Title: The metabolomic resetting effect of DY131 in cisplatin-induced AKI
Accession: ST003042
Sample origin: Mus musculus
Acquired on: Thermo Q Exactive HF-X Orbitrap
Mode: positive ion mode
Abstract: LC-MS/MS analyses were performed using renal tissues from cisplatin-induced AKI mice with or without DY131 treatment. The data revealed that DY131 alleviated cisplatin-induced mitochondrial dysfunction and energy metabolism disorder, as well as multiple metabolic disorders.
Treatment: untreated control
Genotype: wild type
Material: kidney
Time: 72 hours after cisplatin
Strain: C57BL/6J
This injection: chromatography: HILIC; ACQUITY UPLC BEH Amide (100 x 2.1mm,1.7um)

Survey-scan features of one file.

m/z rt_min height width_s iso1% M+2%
764.7 5.62 1.0e6 5 24 -
470.8 5.62 8.5e5 6 - -
238.9 5.62 8.1e5 5 - -
862.7 5.62 7.6e5 5 30 -
668.8 5.62 7.3e5 5 - -
292.9 5.62 6.7e5 5 - -
374.8 5.62 6.6e5 5 - -
922.8 5.62 6.6e5 5 - -
766.7 5.62 6.5e5 5 14 20
568.8 5.62 6.3e5 5 - -
864.7 5.62 5.7e5 5 26 -
140.9 5.62 5.7e5 5 - -
80.0 5.62 5.5e5 6 - -
1020.7 5.62 5.1e5 4 - -
1018.7 5.62 4.9e5 4 - -
962.7 5.62 4.7e5 5 - -
960.7 5.62 4.7e5 5 45 -
486.8 5.62 4.4e5 5 - -
472.8 5.62 4.4e5 5 - -
434.9 5.62 4.3e5 5 - -
192.9 5.62 4.2e5 6 - -
728.8 5.62 3.9e5 3 - -
176.9 5.63 2.0e7 4 1 19
94.9 5.63 7.1e6 9 - -
96.9 5.65 8.8e5 9 - -
104.1 5.68 5.6e6 6 5 -
102.1 5.70 1.1e6 11 5 -
209.0 5.70 7.8e5 4 - -
133.1 5.70 5.3e5 5 - -
248.1 5.71 1.3e6 4 12 -
104.1 5.74 5.8e6 7 - -
120.1 5.74 5.7e6 12 5 -
126.0 5.74 6.8e5 4 - -
271.1 5.74 5.9e5 4 10 -
204.1 5.76 3.9e5 7 - -
130.1 5.79 9.3e5 26 - -
205.1 5.82 2.0e6 4 8 -
181.0 5.82 1.2e6 30 - -
76.1 5.84 2.2e6 3 4 -
230.1 5.84 8.2e5 4 10 5
151.1 5.85 2.8e6 4 5 -
160.2 5.87 1.3e6 4 - -
85.1 5.88 3.2e6 5 - -
245.1 5.90 4.0e6 4 9 4
283.1 5.90 1.2e6 5 8 9
184.1 5.90 1.1e6 4 9 27
148.0 5.90 6.7e5 14 - -
201.1 5.90 5.7e5 4 13 -
117.1 5.90 4.1e5 5 - -
104.1 5.92 4.5e6 22 4 -
118.1 5.92 8.7e5 26 - -
176.1 5.92 3.8e5 5 - -
143.1 5.93 1.4e6 4 8 -
187.1 5.93 1.1e6 4 16 -
126.1 5.95 5.6e6 7 5 -
109.1 5.95 1.5e6 7 - -
132.1 5.95 6.9e5 6 13 -
96.0 5.96 4.8e5 25 - -
129.1 6.01 5.2e6 4 - -
110.0 6.06 4.2e6 5 11 -
198.1 6.06 1.5e6 4 5 -
174.1 6.06 5.7e5 12 - -
103.1 6.06 4.2e5 5 - -
360.2 6.08 7.2e5 4 - -
137.0 6.11 3.8e5 8 - -
90.1 6.12 1.3e7 5 3 -
247.1 6.12 6.9e5 4 - -
192.1 6.12 3.8e5 6 - -
265.1 6.14 7.1e6 5 - -
122.1 6.14 4.8e6 5 - -
144.0 6.14 1.8e6 5 - -
132.1 6.15 1.2e8 4 4 3
114.1 6.15 8.6e5 6 - -
154.1 6.17 3.0e7 4 4 -
176.0 6.17 1.6e7 4 6 -
136.0 6.17 1.1e7 4 - -
258.0 6.17 2.2e6 3 - -
216.0 6.17 8.1e5 4 - -
170.0 6.17 7.6e5 5 - -
269.0 6.18 4.5e7 5 7 1
187.0 6.18 4.1e7 5 4 1
146.0 6.18 1.2e7 5 3 -
351.0 6.18 9.1e6 5 8 -
433.0 6.18 6.4e6 4 - -
515.0 6.18 3.6e6 3 - -
539.0 6.18 2.1e6 5 - -
457.0 6.18 1.7e6 4 - -
298.0 6.18 1.0e6 4 - -
415.0 6.18 6.5e5 4 - -
217.1 6.18 5.9e5 3 - -
322.0 6.18 3.8e5 6 - -
105.0 6.20 5.2e7 5 2 -
129.0 6.20 2.9e7 5 - -
293.0 6.20 7.2e6 5 6 3
227.0 6.20 6.8e6 5 16 -
375.0 6.20 3.4e6 5 - -
250.9 6.20 2.1e6 5 - -
266.1 6.20 1.7e6 4 - -
621.0 6.20 1.3e6 4 - -
316.9 6.20 1.2e6 5 - -
